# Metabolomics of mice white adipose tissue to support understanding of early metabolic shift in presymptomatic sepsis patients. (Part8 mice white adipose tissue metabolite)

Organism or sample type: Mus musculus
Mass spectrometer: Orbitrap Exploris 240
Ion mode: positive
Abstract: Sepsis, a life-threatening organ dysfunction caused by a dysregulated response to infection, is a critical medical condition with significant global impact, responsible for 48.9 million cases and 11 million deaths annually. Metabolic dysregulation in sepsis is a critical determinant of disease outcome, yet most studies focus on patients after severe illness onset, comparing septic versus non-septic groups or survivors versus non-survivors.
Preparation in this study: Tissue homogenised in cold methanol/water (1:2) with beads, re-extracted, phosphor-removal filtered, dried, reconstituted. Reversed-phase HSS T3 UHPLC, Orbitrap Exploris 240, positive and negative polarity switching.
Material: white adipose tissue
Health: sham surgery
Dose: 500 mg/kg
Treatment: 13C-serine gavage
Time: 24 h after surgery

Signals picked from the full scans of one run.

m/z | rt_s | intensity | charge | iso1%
132.958 | 8 | 1.9e6 | - | -
117.959 | 53 | 1.7e6 | 1 | 1
203.223 | 55 | 1.1e8 | 1 | 11
305.148 | 55 | 3.7e6 | 1 | 11
303.148 | 55 | 3.3e6 | 1 | 13
129.139 | 55 | 1.1e7 | 1 | 7
146.165 | 58 | 3.7e7 | 1 | 7
72.081 | 58 | 2.5e6 | - | -
84.960 | 61 | 5.7e6 | 1 | 1
72.081 | 61 | 2.7e6 | 1 | 4
119.019 | 61 | 1.9e6 | 1 | 2
112.087 | 65 | 1.6e7 | 1 | 6
90.977 | 65 | 1.8e6 | - | -
122.925 | 65 | 8.8e6 | - | -
196.878 | 65 | 4.8e6 | - | -
180.904 | 65 | 4.1e6 | - | -
258.899 | 65 | 4.0e6 | - | -
242.925 | 65 | 3.3e6 | - | -
274.873 | 65 | 3.2e6 | 1 | 3
212.852 | 65 | 2.4e6 | - | -
190.912 | 65 | 2.1e6 | - | -
207.051 | 65 | 1.8e6 | - | -
112.896 | 66 | 2.5e6 | - | -
203.053 | 67 | 1.5e7 | 1 | 7
219.027 | 67 | 1.2e7 | - | -
147.113 | 67 | 2.6e6 | 1 | 6
198.097 | 67 | 4.7e6 | 1 | 7
106.050 | 67 | 3.1e6 | 1 | 7
156.077 | 68 | 2.5e7 | 1 | 7
110.071 | 68 | 6.7e6 | 1 | 6
189.160 | 68 | 6.1e6 | 1 | 11
148.004 | 68 | 3.0e6 | - | -
133.061 | 68 | 2.0e6 | - | -
134.045 | 68 | 1.7e6 | 1 | 7
184.073 | 69 | 1.9e8 | 1 | 5
126.022 | 69 | 4.2e7 | 1 | 2
126.103 | 69 | 6.2e6 | 1 | 8
113.000 | 69 | 4.0e6 | - | -
251.037 | 69 | 2.9e6 | - | -
216.063 | 69 | 1.8e6 | 1 | 12
272.089 | 70 | 4.2e6 | 1 | 10
84.044 | 71 | 2.3e6 | - | -
147.076 | 71 | 3.7e7 | 1 | 6
130.050 | 71 | 2.2e7 | 1 | 7
120.102 | 73 | 6.1e7 | 1 | 6
175.119 | 73 | 1.4e7 | 1 | 7
432.222 | 73 | 5.2e6 | 1 | 13
102.091 | 73 | 4.0e6 | - | -
377.205 | 73 | 2.2e6 | - | -
258.110 | 73 | 6.3e8 | 1 | 9
515.213 | 73 | 3.2e7 | 1 | 19
296.066 | 73 | 5.6e6 | 1 | 9
280.092 | 73 | 5.0e6 | 1 | 9
192.123 | 73 | 4.4e6 | 1 | 9
284.107 | 74 | 1.6e7 | 1 | 9
148.060 | 74 | 1.1e7 | 1 | 6
283.110 | 74 | 4.1e6 | - | -
104.107 | 77 | 3.3e8 | 1 | 5
221.186 | 77 | 2.4e7 | 1 | 10
235.165 | 77 | 8.4e6 | 1 | 10
118.086 | 78 | 1.6e8 | 1 | 5
241.130 | 79 | 2.1e6 | 1 | 10
246.156 | 79 | 6.5e6 | 1 | 10
173.042 | 79 | 2.0e6 | 1 | 8
204.087 | 81 | 4.9e6 | 1 | 11
113.000 | 81 | 4.0e6 | - | -
187.037 | 81 | 3.7e6 | 1 | 5
186.076 | 81 | 2.4e6 | 1 | 11
244.079 | 81 | 2.3e6 | 1 | 11
260.053 | 81 | 1.7e6 | 1 | 10
246.181 | 81 | 2.9e7 | 1 | 12
171.169 | 83 | 4.0e8 | 1 | 7
162.112 | 84 | 3.7e8 | 1 | 8
103.039 | 84 | 9.8e6 | 1 | 4
170.163 | 84 | 4.6e6 | - | -
202.078 | 84 | 2.8e6 | 1 | 19
332.274 | 84 | 2.5e6 | - | -
323.218 | 84 | 1.8e6 | - | -
102.091 | 84 | 1.7e6 | - | -
103.039 | 85 | 5.8e6 | 1 | 6
118.086 | 87 | 3.8e6 | - | -
337.161 | 88 | 4.1e6 | 1 | 16
204.087 | 88 | 3.6e6 | 1 | 11
186.076 | 88 | 2.0e6 | 1 | 10
222.097 | 88 | 1.9e6 | 1 | 11
244.079 | 88 | 1.8e6 | 1 | 14
70.065 | 89 | 1.4e7 | 1 | 4
117.074 | 89 | 4.2e6 | 1 | 3
104.107 | 89 | 2.3e6 | - | -
114.066 | 93 | 1.2e7 | 1 | 4
489.115 | 93 | 7.1e6 | 1 | 17
90.055 | 93 | 6.4e6 | 1 | 3
132.077 | 93 | 1.8e8 | 1 | 0
263.146 | 93 | 1.0e7 | 1 | 8
133.080 | 93 | 8.1e6 | 1 | 13
146.118 | 93 | 5.0e6 | 1 | 8
189.135 | 93 | 2.9e6 | 1 | 7
144.102 | 93 | 2.9e6 | 1 | 8
276.192 | 93 | 2.4e6 | - | -
219.098 | 93 | 2.0e6 | - | -
